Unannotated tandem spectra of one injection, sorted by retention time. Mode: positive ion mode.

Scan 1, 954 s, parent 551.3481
strong (>30%): 551.355
medium (5-30%): 362.921 537.990
weak (<5%): 331.890 186.086 466.271 286.167 481.264 536.643 217.109 202.076 217.079 199.102 300.870 488.658 183.093 489.173 169.089 247.952 354.747 465.256 156.073 532.460 127.030 549.314 549.392 171.065 337.176 181.097 487.713 527.982 158.966 226.951 311.116 416.392 443.419

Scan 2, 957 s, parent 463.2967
strong (>30%): 463.300
medium (5-30%): 337.156 112.084 186.094 188.062
weak (<5%): 392.213 156.068 377.190 222.116 403.668 460.772 184.890 193.918 244.120 442.379 199.087

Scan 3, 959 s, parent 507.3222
strong (>30%): 507.327
medium (5-30%): 382.177 421.212 199.089 299.032 439.166 184.101 216.083 287.164 230.107 167.033 435.228 308.963
weak (<5%): 481.839 318.293 171.059 488.120 381.183 469.361 465.372 426.142 155.070 482.220

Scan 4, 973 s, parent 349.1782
strong (>30%): 349.182
medium (5-30%): 194.117 164.108 291.930
weak (<5%): 210.104 226.954 216.061 150.055 260.116 322.651 126.090 150.091 162.910 165.112 166.111 146.105 252.713 289.239 347.246 233.772 308.261 318.840 339.247 141.057 311.790 346.222 207.820

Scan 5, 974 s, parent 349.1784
strong (>30%): 349.182
medium (5-30%): 165.109 194.117 143.068 269.953 173.101 220.752 342.989
weak (<5%): 215.250 150.944 150.082 216.069 332.826 304.137 307.260

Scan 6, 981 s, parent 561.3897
strong (>30%): 561.393
medium (5-30%): 519.831 337.127 514.002
weak (<5%): 233.175 559.136 513.186 542.587 532.398 372.146 519.999 283.211 455.889 552.039 457.482 434.291 499.166 559.062 259.852 349.153 350.177 365.050 303.145 336.780 559.410 129.105 456.484 494.163 511.726 430.925 338.191 432.025 556.246 559.362

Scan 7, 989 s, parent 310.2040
strong (>30%): 97.103 173.080 174.944 125.004 172.889 170.887 128.994 186.153 221.156 137.059 256.208 224.851 276.264 222.152 308.162 262.026 310.207

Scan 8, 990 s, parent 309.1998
strong (>30%): 309.204
weak (<5%): 221.149 307.155 222.152 284.297 246.050 255.740 178.801 179.974 198.184 201.974 202.806 307.091 150.026 111.043 149.024 243.170 282.840 239.158 274.775 221.186 300.700 199.141 235.772 304.759 170.152 89.074 173.038 97.881 99.135

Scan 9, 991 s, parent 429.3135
strong (>30%): 429.319
medium (5-30%): 226.952 427.167
weak (<5%): 156.039 417.035 344.798 227.143 297.263 377.233 158.969 101.059 211.199 240.132 259.918 284.081 329.133 235.089 151.870 427.279 380.852 386.184 411.033

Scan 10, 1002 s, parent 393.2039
strong (>30%): 393.206
medium (5-30%): 349.303 210.084 376.294 191.812 343.310 386.102 250.169 243.879 391.301 187.141 201.163 379.296 221.047 300.725 333.306 276.193 293.218 354.054

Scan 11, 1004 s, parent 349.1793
strong (>30%): 349.182
medium (5-30%): 309.206 323.252 163.940 339.211 117.093 289.748 305.176 307.259 320.745 278.881 116.930 116.994 321.669
weak (<5%): 168.795 347.219 347.149 200.061 221.086 341.910

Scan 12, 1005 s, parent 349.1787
strong (>30%): 349.183
medium (5-30%): 335.288 347.263 322.115 167.143 163.148
weak (<5%): 110.048 333.254 347.022 162.925 333.127 182.802 193.087 302.276 307.258 347.171 275.161 197.960 305.165 157.062 240.814 335.041 309.200

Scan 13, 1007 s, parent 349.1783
strong (>30%): 349.183
weak (<5%): 215.221 217.111 304.749 158.966 279.936 153.997 103.037 194.085 333.197 245.061 282.901 291.114 325.266 316.174 166.085 233.106 306.224 306.903 123.118 299.794 278.905 310.204 347.148 44.911 265.051 237.067 279.274 317.291 204.961 219.099 347.241

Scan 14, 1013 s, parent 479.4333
strong (>30%): 479.437 461.427
medium (5-30%): 421.353 413.885 100.965 274.046 103.059 189.810 462.438 366.669 437.262 476.259 417.188 213.042 354.334 327.084 208.032 225.140 477.276 256.268 413.201 422.342 423.379 462.534 345.237 421.259 198.978 463.802 321.318 441.300

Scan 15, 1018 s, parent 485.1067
strong (>30%): 485.113
weak (<5%): 482.343 478.003 262.878 414.137 441.286 255.126 377.812 140.957 419.827 304.679 380.875 215.960 483.278 300.066 468.560 483.375 348.975 314.947 324.172 109.098 367.008 381.917 417.225 195.882 307.231

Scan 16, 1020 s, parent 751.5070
strong (>30%): 338.013 189.123 265.956 301.215 615.513 702.203 347.293 550.900 453.153 479.188 264.067 492.312 648.965 129.988 375.811 709.071 710.399

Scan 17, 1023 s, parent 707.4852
strong (>30%): 707.493
medium (5-30%): 226.950 124.940 158.963 480.278 501.209 705.467 313.247 573.924 205.837 54.912 302.083 377.105 672.922 449.205 650.854 502.317 705.366 502.188 610.502 295.697 338.090 159.174 413.126 703.519 705.146 641.513 643.916 190.939 331.223 705.039 267.116 565.591 650.813 362.941

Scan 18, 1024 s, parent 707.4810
strong (>30%): 200.954 705.351 613.421 414.218 705.115 704.736 583.931 226.960 639.422 473.917 540.286 217.100 250.805 670.378 454.828 563.500 636.843 685.431 705.423 705.536

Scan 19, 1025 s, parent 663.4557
strong (>30%): 663.462
medium (5-30%): 158.964 226.946 657.511 497.714 661.474 278.140 106.949 242.854 390.927 164.917 353.040 253.885 630.220 404.917 425.375 473.133 659.559 565.287 599.837 643.076 391.899 607.162 595.164 659.906 217.111 459.825 661.257 200.954 283.259 527.918

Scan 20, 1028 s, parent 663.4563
strong (>30%): 663.465
medium (5-30%): 612.677 495.271
weak (<5%): 320.876 158.961 353.021 363.870 616.550 331.140 661.575 184.888 661.390 661.498 226.942 371.157 650.934 323.123 374.316 454.158 493.235 521.340 271.253 525.775 380.168 388.850 480.042 661.447

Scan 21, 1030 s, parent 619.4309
strong (>30%): 619.438
medium (5-30%): 616.497 617.493 552.961 617.593 428.100
weak (<5%): 119.090 602.975 224.198 582.700 246.137 583.820 205.114 340.336 406.950 615.483 164.930 397.201 488.165 532.477 269.773 471.243 609.768 550.979 579.016 616.545 612.931

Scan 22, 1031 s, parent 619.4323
strong (>30%): 619.437
medium (5-30%): 616.502
weak (<5%): 617.479 226.951 400.030 259.067 377.952 358.148 613.815 512.817 574.562 178.099 461.495 573.922 360.241 189.082 487.130 561.088 184.880 217.111 613.529 480.923 566.769 470.483 451.785 442.870 272.076 320.858 559.331 583.479 592.005 402.829 467.285 489.313 451.938 617.086

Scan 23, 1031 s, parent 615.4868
strong (>30%): 173.083 531.578 115.086 557.934 158.965 337.204 397.244 106.967 147.009 198.975 409.166 556.158 259.167 597.548 501.188 478.160 611.278 200.954 545.615 586.035 430.909 597.445

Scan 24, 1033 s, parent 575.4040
strong (>30%): 575.410
medium (5-30%): 572.392 507.131 515.366 294.195 173.080 203.038 308.040 447.164 452.695 534.058 549.848 49.994 265.958 325.879 507.826 91.101 160.079 548.719 573.396

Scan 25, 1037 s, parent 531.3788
strong (>30%): 531.386
weak (<5%): 202.104 239.144 330.864 481.202 175.115 423.792 147.028 430.922 375.028 310.831 517.479 529.387 289.771 361.682 513.453 158.973 353.867 464.193 427.705 465.192 466.391 175.134 204.849 391.888 465.278 522.494 265.968 485.258 529.308 301.740 516.339

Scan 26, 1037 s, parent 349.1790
strong (>30%): 349.182
medium (5-30%): 179.075 347.178 100.111 307.252 347.218 193.217 223.230 307.213
weak (<5%): 260.977 342.864

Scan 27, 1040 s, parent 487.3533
strong (>30%): 487.358
weak (<5%): 485.350 357.345 399.700 335.088 285.945 348.994 317.793 338.159 203.036 465.759 166.098 267.874 282.753 351.113 477.807 233.790 372.915 428.199 485.424 151.025 216.927

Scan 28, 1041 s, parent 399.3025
strong (>30%): 399.307
medium (5-30%): 301.091 301.146 133.088 95.088 354.287 397.056 130.029 249.254 327.971 397.324 217.226 388.189 264.934 181.958

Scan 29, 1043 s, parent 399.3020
strong (>30%): 397.325 330.893 283.259 265.952 246.078 173.078 300.079 383.291 381.307 197.975 397.229 262.742
medium (5-30%): 258.728 379.304

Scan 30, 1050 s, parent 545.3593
strong (>30%): 545.363
medium (5-30%): 543.464 302.899 499.379 475.170 501.192 503.226 542.314 302.923 542.347 334.833 146.120 158.988 501.375 455.329 164.928 233.066 543.409 539.329

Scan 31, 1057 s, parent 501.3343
strong (>30%): 501.339 226.951
medium (5-30%): 362.922 498.185 467.785 436.955 489.441 147.103 362.853 370.326 294.938 388.864 498.341 367.252 337.146 356.925 312.162 467.281 499.247 499.332 499.383 158.961

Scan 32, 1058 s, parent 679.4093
strong (>30%): 679.418
medium (5-30%): 677.378
weak (<5%): 311.133 499.052 541.374 404.906 144.931 615.499 641.483 384.188 512.313 583.874 676.685 162.988 203.996 294.940 296.991 566.201 676.621 677.439 371.211 380.242 595.075 295.077 346.174 643.873 242.935 655.757 362.924 465.510 544.950 639.533 232.988 309.209 368.138 436.368

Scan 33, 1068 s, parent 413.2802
strong (>30%): 151.157 374.328 125.098 211.066 263.841 345.187 409.956 283.149 383.323 411.105 303.985 371.163 349.180 273.034 410.190 317.286

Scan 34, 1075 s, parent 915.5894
strong (>30%): 915.598
medium (5-30%): 645.341 673.374 226.951
weak (<5%): 646.347 109.097 340.142 692.920 405.136 435.105 561.310 703.728 599.019 200.951 265.965 435.874 564.015 283.229 645.467 820.745 336.916 675.386 260.887 362.932 603.930 789.991 546.773 551.507 899.305 242.919 294.934 675.806 674.363 911.605

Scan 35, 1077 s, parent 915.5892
strong (>30%): 915.601
medium (5-30%): 673.372 645.344 646.364
weak (<5%): 333.292 552.495 146.983 674.389 430.911 128.965 913.647 226.958 304.965 498.895 473.364 762.737 224.888 338.687 238.922 401.302 783.827 883.110 738.829 912.546 675.383 869.811 913.424 287.199 566.899 647.331 232.976 685.257 371.154 647.897 896.063 266.957

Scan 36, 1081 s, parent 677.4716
strong (>30%): 677.479
medium (5-30%): 675.467 311.298 226.951 430.831 394.034 253.948 123.115 297.280 394.386 643.430 199.001 299.263 439.404 675.112 302.861 329.255 661.206 257.203 656.476 675.676 312.289 355.967 540.893

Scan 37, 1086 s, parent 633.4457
strong (>30%): 633.450 226.955
medium (5-30%): 468.315 90.976 598.403 502.205 362.922 247.203 582.976 389.221 614.532 137.095 631.485 168.079 173.070 242.975 303.916 618.426 631.587 294.942 428.658 490.015 598.909 132.980 430.921 591.977 158.962 496.056 631.131 175.150 331.176 429.243 597.433
weak (<5%): 430.897 631.440

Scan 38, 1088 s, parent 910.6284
strong (>30%): 645.342
medium (5-30%): 673.372 551.496 226.951 230.044 753.539 770.850 646.346 263.779 327.289 674.395 265.962 646.397 847.965 129.981 158.968 299.248 494.398 496.383 161.134 461.418 642.950 305.085 362.928 366.113 639.125 769.737 833.980 309.986 527.881 622.972 638.778 708.821 742.472 97.024 127.037

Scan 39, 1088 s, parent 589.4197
strong (>30%): 589.425
medium (5-30%): 173.080 454.556 454.348 554.367 200.955 184.982 337.274 524.826 552.961 463.228 575.507
weak (<5%): 456.824 341.336 402.059 135.003 273.137 344.229 263.226 587.447 133.083 175.150 193.198 219.098 294.937 226.936 298.929 587.380 587.527 313.270 569.455 265.950

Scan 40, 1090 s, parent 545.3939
strong (>30%): 545.401
medium (5-30%): 543.403 542.964 296.700 371.230 173.067 243.928 339.159 399.212 215.923 219.099 260.068 497.244 217.109 539.528 320.014 395.291 256.958 336.912 195.009 253.188 436.493 534.013 319.328 261.144 527.356 543.495 501.205

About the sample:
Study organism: Microbial and fungal isolates from lichen
Acquired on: maXis
Preparation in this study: Agar plugs extracted with 4:1 ethyl acetate-methanol plus 0.1% TFA, sonicated, dried, resuspended in acetonitrile; UHPLC Kinetex C18 with water/acetonitrile formic acid gradient, maXis Q-TOF, ESI positive, data-dependent MS/MS.
Run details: material: agar culture extract
Study: Lichen isolates
